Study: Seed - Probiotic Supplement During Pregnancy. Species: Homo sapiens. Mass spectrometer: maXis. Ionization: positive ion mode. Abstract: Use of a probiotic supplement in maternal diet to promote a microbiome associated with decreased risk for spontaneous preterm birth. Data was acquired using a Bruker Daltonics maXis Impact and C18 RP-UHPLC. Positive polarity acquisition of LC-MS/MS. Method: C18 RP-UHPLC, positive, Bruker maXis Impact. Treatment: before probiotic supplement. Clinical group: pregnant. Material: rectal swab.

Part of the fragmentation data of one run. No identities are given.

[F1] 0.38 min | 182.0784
91.0524 = 0.91; 92.0547 = 0.11; 95.0471 = 0.44; 97.9663 = 0.18; 107.0473 = 0.25; 118.0636 = 0.08; 119.0477 = 0.77; 122.0594 = 0.10; 123.0411 = 0.70; 136.0740 = 1.00

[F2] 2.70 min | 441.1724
113.0185 = 0.05; 185.0364 = 0.04; 203.0631 = 0.03; 204.0755 = 0.09; 205.0786 = 0.03; 205.1319 = 0.03; 233.0781 = 0.11; 279.1212 = 0.03; 441.1724 = 1.00

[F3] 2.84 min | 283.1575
177.1367 = 0.96; 178.1388 = 0.10; 191.1535 = 0.10; 205.1303 = 0.16; 219.1463 = 0.17; 223.1411 = 0.23; 247.1418 = 1.00; 265.1508 = 0.51; 281.1330 = 0.23; 283.1571 = 0.49

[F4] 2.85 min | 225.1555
95.0576 = 0.13; 96.0661 = 0.29; 97.0726 = 0.03; 109.0735 = 0.12; 110.0809 = 0.07; 179.1527 = 0.39; 180.1560 = 0.04; 207.1463 = 1.00; 208.1499 = 0.13; 225.1571 = 0.31

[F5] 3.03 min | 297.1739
99.0422 = 0.31; 123.0544 = 0.32; 183.0752 = 0.39; 202.1048 = 0.40; 227.1359 = 0.28; 233.1609 = 0.55; 261.1574 = 1.00; 279.1644 = 0.91; 280.1701 = 0.29; 295.1509 = 0.35

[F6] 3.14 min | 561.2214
195.0304 = 0.06; 213.0415 = 0.65; 231.0522 = 0.75; 232.0564 = 0.09; 249.0645 = 0.56; 250.0656 = 0.08; 337.1013 = 0.25; 387.1304 = 1.00; 388.1348 = 0.18; 389.1382 = 0.08

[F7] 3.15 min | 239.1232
110.0822 = 0.28; 123.0505 = 0.05; 123.0909 = 0.08; 131.0831 = 0.05; 193.1662 = 0.16; 194.1707 = 0.07; 221.1620 = 1.00; 222.1638 = 0.14; 239.1224 = 0.13

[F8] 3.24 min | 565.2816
265.1402 = 0.02; 267.1559 = 0.02; 309.1631 = 0.02; 321.1267 = 0.02; 323.1473 = 0.04; 337.1041 = 0.06; 338.1103 = 0.03; 339.1786 = 0.01; 563.1727 = 0.07; 565.2829 = 1.00

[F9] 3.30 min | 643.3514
181.0479 = 0.14; 249.1089 = 0.05; 291.1122 = 0.02; 299.1464 = 0.02; 341.1873 = 0.02; 575.2101 = 0.04; 576.2016 = 0.02; 597.1965 = 0.04; 598.1969 = 0.02; 643.3525 = 1.00

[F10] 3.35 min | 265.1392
129.0667 = 0.24; 131.0841 = 0.14; 141.0663 = 0.15; 159.0775 = 0.35; 171.0771 = 0.18; 187.0739 = 0.17; 189.0880 = 0.20; 204.0769 = 0.15; 249.1084 = 0.31; 265.1396 = 1.00

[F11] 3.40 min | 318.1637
100.9887 = 0.13; 107.0813 = 0.14; 149.0587 = 0.34; 150.0598 = 0.20; 184.1335 = 0.15; 205.0935 = 0.15; 211.0633 = 0.13; 252.1942 = 0.83; 270.2051 = 1.00; 271.2067 = 0.15

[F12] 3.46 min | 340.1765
105.0314 = 0.83; 153.0878 = 0.45; 163.0710 = 0.42; 181.0474 = 1.00; 189.0438 = 0.34; 193.1302 = 0.46; 221.1249 = 0.55; 227.0532 = 0.35; 267.1470 = 0.41; 340.1782 = 0.51

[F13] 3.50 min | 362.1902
86.0935 = 0.06; 89.0580 = 0.13; 133.0256 = 0.07; 233.0679 = 0.18; 244.1190 = 0.07; 246.1029 = 0.09; 301.1308 = 0.10; 315.2312 = 0.08; 359.6852 = 0.09; 362.1894 = 1.00

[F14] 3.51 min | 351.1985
89.0582 = 0.85; 133.0845 = 1.00; 137.0950 = 0.33; 167.0692 = 0.53; 177.1074 = 0.43; 293.1334 = 0.57; 333.1711 = 0.38; 335.1864 = 0.44; 349.1229 = 0.36; 349.1621 = 0.59

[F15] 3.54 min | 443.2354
183.0632 = 0.10; 233.0776 = 0.05; 273.0985 = 0.05; 293.1406 = 0.04; 317.1475 = 0.09; 440.2269 = 0.10; 440.7263 = 0.05; 441.2029 = 0.05; 441.2464 = 0.09; 443.2332 = 1.00

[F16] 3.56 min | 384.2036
195.0949 = 0.24; 211.0927 = 0.16; 245.0677 = 0.10; 251.1694 = 0.08; 267.1176 = 0.11; 309.1301 = 0.10; 365.1935 = 0.15; 366.1909 = 0.13; 382.1862 = 0.19; 384.2031 = 1.00

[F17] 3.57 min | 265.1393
125.0571 = 0.18; 153.0188 = 0.14; 159.0766 = 0.10; 209.0479 = 0.17; 209.1174 = 0.12; 227.0579 = 0.22; 245.0681 = 0.15; 249.1089 = 0.12; 263.1224 = 0.19; 265.1378 = 1.00

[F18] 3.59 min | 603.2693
227.0570 = 0.42; 228.0599 = 0.05; 245.0681 = 0.46; 246.0717 = 0.06; 263.0783 = 0.32; 264.0830 = 0.04; 415.1626 = 1.00; 416.1658 = 0.22; 417.1654 = 0.04; 433.1726 = 0.04

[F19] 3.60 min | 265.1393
97.0627 = 0.07; 125.0564 = 0.09; 145.0994 = 0.06; 149.0945 = 0.09; 189.1243 = 0.07; 209.1141 = 0.12; 227.0565 = 0.11; 249.1455 = 0.09; 263.1230 = 0.13; 265.1384 = 1.00

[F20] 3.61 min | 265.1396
95.0845 = 0.10; 105.0671 = 0.09; 125.0586 = 0.27; 149.0946 = 0.18; 163.1107 = 0.11; 191.1065 = 0.12; 209.1163 = 0.22; 249.1448 = 0.24; 263.1214 = 0.22; 265.1383 = 1.00

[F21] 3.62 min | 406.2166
152.0588 = 0.06; 233.0780 = 0.06; 249.1460 = 0.05; 369.1848 = 0.05; 389.1887 = 0.14; 390.2248 = 0.08; 391.2075 = 0.10; 403.2184 = 0.06; 404.2097 = 0.06; 406.2152 = 1.00

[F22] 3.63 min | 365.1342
139.0490 = 0.40; 167.0687 = 0.31; 195.0941 = 0.27; 239.1215 = 0.26; 251.1263 = 0.24; 309.1622 = 0.26; 349.1955 = 0.45; 363.1788 = 0.73; 363.2279 = 0.33; 365.1337 = 1.00

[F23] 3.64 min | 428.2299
89.0605 = 0.02; 133.0856 = 0.02; 167.0691 = 0.02; 232.0689 = 0.03; 233.0698 = 0.02; 425.2213 = 0.03; 425.2469 = 0.03; 425.7210 = 0.05; 426.2133 = 0.05; 428.2299 = 1.00

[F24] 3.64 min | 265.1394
119.0831 = 0.05; 125.0574 = 0.04; 131.0819 = 0.04; 139.0732 = 0.03; 149.0918 = 0.05; 171.1155 = 0.03; 209.1176 = 0.05; 249.1473 = 0.03; 263.1259 = 0.05; 265.1397 = 1.00

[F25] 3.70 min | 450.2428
181.0505 = 0.03; 225.1465 = 0.08; 333.1661 = 0.02; 355.1218 = 0.03; 416.2278 = 0.03; 433.2313 = 0.03; 435.2347 = 0.03; 447.2323 = 0.04; 448.2469 = 0.05; 450.2425 = 1.00

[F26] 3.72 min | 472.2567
211.0736 = 0.04; 223.0731 = 0.04; 237.0891 = 0.05; 260.1493 = 0.04; 261.1121 = 0.04; 279.1365 = 0.07; 297.1467 = 0.08; 469.2486 = 0.05; 469.2779 = 0.05; 472.2558 = 1.00

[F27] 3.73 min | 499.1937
123.0442 = 0.03; 151.0377 = 0.12; 169.0449 = 0.03; 181.0486 = 0.03; 185.0807 = 0.04; 233.0765 = 0.03; 291.1185 = 0.06; 293.1391 = 0.02; 497.2795 = 0.04; 499.1924 = 1.00

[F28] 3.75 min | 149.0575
77.0368 = 0.26; 78.0403 = 0.02; 95.0473 = 0.06; 105.0315 = 1.00; 106.0350 = 0.09; 149.0572 = 0.19

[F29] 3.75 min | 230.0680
105.0314 = 0.82; 145.0156 = 0.12; 147.9812 = 0.13; 149.0566 = 0.27; 160.9889 = 1.00; 161.9928 = 0.08; 165.9910 = 0.12; 178.9994 = 0.74; 197.0099 = 0.51; 215.0210 = 0.22

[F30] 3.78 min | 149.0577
77.0370 = 0.29; 95.0469 = 0.07; 105.0316 = 1.00; 106.0342 = 0.06; 149.0576 = 0.13

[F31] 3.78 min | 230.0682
77.0383 = 0.21; 105.0313 = 0.81; 106.0354 = 0.11; 145.0152 = 0.12; 149.0565 = 0.36; 160.9883 = 1.00; 165.9905 = 0.16; 179.0003 = 0.54; 197.0103 = 0.40; 215.0204 = 0.14

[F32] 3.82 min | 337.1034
107.0832 = 0.07; 149.0572 = 0.08; 221.0773 = 0.34; 222.0775 = 0.10; 251.1243 = 0.07; 263.0893 = 0.11; 319.2056 = 0.08; 321.2170 = 0.10; 335.1823 = 1.00; 337.1042 = 0.31

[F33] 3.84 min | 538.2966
89.0579 = 0.05; 133.0821 = 0.04; 281.1706 = 0.04; 295.1995 = 0.03; 337.1037 = 0.13; 338.1129 = 0.03; 477.2500 = 0.05; 535.2922 = 0.10; 536.2900 = 0.04; 538.2964 = 1.00

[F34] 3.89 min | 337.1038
109.0639 = 0.03; 111.0799 = 0.02; 131.0819 = 0.04; 179.0377 = 0.03; 181.0488 = 0.02; 318.2101 = 0.02; 319.2062 = 0.02; 335.0603 = 0.02; 335.1814 = 1.00; 337.1030 = 0.14

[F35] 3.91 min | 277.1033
81.0684 = 0.07; 105.0683 = 0.07; 129.0666 = 0.06; 277.1010 = 1.00

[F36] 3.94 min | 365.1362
247.1279 = 0.10; 249.1095 = 0.19; 251.1281 = 0.11; 335.1848 = 0.10; 347.1510 = 0.11; 347.1878 = 0.22; 349.2011 = 0.42; 350.2219 = 0.11; 363.1742 = 0.49; 363.2132 = 1.00

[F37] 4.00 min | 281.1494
165.0693 = 0.09; 193.0602 = 0.09; 197.0581 = 0.27; 211.0728 = 0.86; 212.0777 = 0.11; 225.0900 = 0.14; 235.2138 = 0.09; 263.2104 = 1.00; 264.2146 = 0.16; 279.1540 = 0.30

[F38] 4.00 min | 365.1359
149.0580 = 0.57; 154.1213 = 0.57; 163.0366 = 0.53; 165.0520 = 0.94; 167.0683 = 0.97; 172.1320 = 0.60; 328.2253 = 0.54; 346.2350 = 1.00; 363.1803 = 0.97; 365.1361 = 0.97

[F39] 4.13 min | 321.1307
81.0681 = 0.10; 123.0375 = 0.08; 138.0522 = 0.28; 152.0723 = 0.08; 195.1232 = 0.16; 237.0877 = 0.11; 278.2087 = 0.12; 306.2052 = 1.00; 307.2115 = 0.07; 319.1523 = 0.20

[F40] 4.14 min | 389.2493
81.0680 = 0.03; 167.0685 = 0.03; 179.1103 = 0.02; 203.1132 = 0.02; 235.0919 = 0.04; 275.1251 = 0.03; 333.1656 = 0.02; 375.1939 = 0.02; 387.2290 = 0.04; 389.2498 = 1.00

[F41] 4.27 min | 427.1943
133.0983 = 0.05; 139.0757 = 0.06; 209.0769 = 0.09; 227.0551 = 0.05; 287.0800 = 0.06; 351.2062 = 0.05; 414.3333 = 0.05; 424.2397 = 0.05; 425.2135 = 1.00; 427.1936 = 0.20

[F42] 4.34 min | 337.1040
95.0859 = 0.06; 121.1014 = 0.05; 212.1971 = 0.06; 335.1827 = 1.00; 337.1029 = 0.26

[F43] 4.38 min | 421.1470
125.0930 = 0.05; 147.0770 = 0.03; 157.0829 = 0.05; 171.0996 = 0.05; 213.1103 = 0.06; 227.1277 = 0.08; 231.1227 = 0.06; 245.1376 = 0.11; 419.2386 = 0.16; 421.1463 = 1.00

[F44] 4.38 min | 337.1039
165.1232 = 0.03; 185.0922 = 0.04; 193.1190 = 0.03; 197.1098 = 0.03; 226.1024 = 0.04; 277.1405 = 0.04; 291.1865 = 0.04; 335.1397 = 0.06; 335.1816 = 1.00; 337.1037 = 0.17

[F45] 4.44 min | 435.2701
213.1105 = 0.04; 227.1233 = 0.05; 261.1111 = 0.07; 319.1508 = 0.08; 333.1703 = 0.06; 335.1801 = 0.04; 347.2103 = 0.04; 433.2195 = 0.23; 433.2549 = 0.16; 435.2717 = 1.00

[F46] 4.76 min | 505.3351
123.0410 = 0.05; 177.0860 = 0.02; 233.0730 = 0.04; 235.1345 = 0.03; 251.1244 = 0.02; 293.1664 = 0.04; 502.2827 = 0.02; 503.2678 = 0.04; 503.3057 = 0.11; 505.3347 = 1.00

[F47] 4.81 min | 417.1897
207.0979 = 0.08; 227.1285 = 0.07; 233.0765 = 0.59; 269.1058 = 0.06; 333.1739 = 0.05; 351.1880 = 0.07; 369.1984 = 0.14; 387.2072 = 0.20; 415.2349 = 0.08; 417.1904 = 1.00

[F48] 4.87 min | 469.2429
109.0619 = 0.05; 133.0982 = 0.08; 167.0640 = 0.07; 261.1097 = 0.05; 315.1916 = 0.05; 451.2336 = 0.08; 466.2515 = 0.06; 467.1960 = 0.06; 467.2596 = 0.30; 469.2404 = 1.00

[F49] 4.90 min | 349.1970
105.0324 = 0.13; 107.0830 = 0.09; 149.1272 = 0.11; 291.1497 = 0.10; 304.1567 = 0.09; 332.2594 = 0.09; 333.2060 = 0.13; 347.1827 = 0.20; 349.1995 = 1.00

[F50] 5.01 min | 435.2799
109.0990 = 0.02; 121.0647 = 0.02; 139.0482 = 0.14; 227.1238 = 0.05; 262.2149 = 0.03; 417.2732 = 0.03; 419.2993 = 0.04; 433.2157 = 0.05; 433.2577 = 0.24; 435.2737 = 1.00

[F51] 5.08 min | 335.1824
95.0850 = 0.05; 105.0664 = 0.03; 109.1015 = 0.03; 139.0495 = 0.06; 160.9880 = 0.03; 167.0635 = 0.02; 317.2072 = 0.03; 333.1660 = 0.06; 333.2032 = 0.06; 335.1837 = 1.00

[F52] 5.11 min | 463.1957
123.0505 = 0.02; 125.0939 = 0.02; 233.0776 = 0.06; 347.1100 = 0.23; 348.1135 = 0.05; 460.3361 = 0.06; 461.2534 = 0.08; 461.2828 = 0.09; 461.3436 = 0.05; 463.1963 = 1.00

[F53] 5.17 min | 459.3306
133.1011 = 0.02; 169.1242 = 0.02; 227.0566 = 0.02; 243.0828 = 0.02; 280.2628 = 0.03; 341.1564 = 0.03; 457.2169 = 0.02; 457.2585 = 0.04; 457.3170 = 0.06; 459.3309 = 1.00

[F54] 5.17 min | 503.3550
161.1299 = 0.02; 163.0691 = 0.01; 181.0920 = 0.01; 207.1358 = 0.02; 335.1880 = 0.03; 349.1969 = 0.02; 500.3434 = 0.01; 501.2900 = 0.05; 501.3340 = 0.10; 503.3580 = 1.00

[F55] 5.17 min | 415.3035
107.0841 = 0.04; 149.0574 = 0.04; 350.3077 = 0.13; 359.2166 = 0.04; 368.3177 = 0.48; 369.3229 = 0.08; 396.3104 = 0.07; 413.2563 = 0.06; 413.2826 = 0.07; 415.3037 = 1.00

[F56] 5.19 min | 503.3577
89.0597 = 0.03; 147.1150 = 0.02; 163.0725 = 0.02; 261.1085 = 0.03; 389.2262 = 0.02; 391.1571 = 0.01; 500.3093 = 0.02; 501.2870 = 0.07; 501.3416 = 0.14; 503.3563 = 1.00

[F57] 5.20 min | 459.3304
243.0807 = 0.04; 290.2117 = 0.05; 371.2057 = 0.03; 389.2243 = 0.04; 444.3075 = 0.03; 456.2990 = 0.03; 457.2281 = 0.04; 457.2506 = 0.05; 457.3152 = 0.11; 459.3301 = 1.00

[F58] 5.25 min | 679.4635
184.0722 = 0.04; 335.0885 = 0.03; 337.1074 = 0.06; 351.2204 = 0.06; 361.1531 = 0.02; 365.1374 = 0.11; 676.3684 = 0.02; 677.3524 = 0.05; 677.4495 = 0.13; 679.4651 = 1.00

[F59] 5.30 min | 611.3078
197.0780 = 0.06; 211.0936 = 0.06; 227.1251 = 0.04; 423.2008 = 0.23; 424.2062 = 0.04; 437.2171 = 0.10; 608.3869 = 0.04; 609.3234 = 0.06; 609.3914 = 0.03; 611.3066 = 1.00

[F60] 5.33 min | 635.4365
165.0903 = 0.03; 351.2166 = 0.02; 379.1144 = 0.05; 451.1623 = 0.02; 632.3484 = 0.03; 632.4160 = 0.03; 633.3184 = 0.04; 633.3716 = 0.10; 633.4198 = 0.18; 635.4378 = 1.00
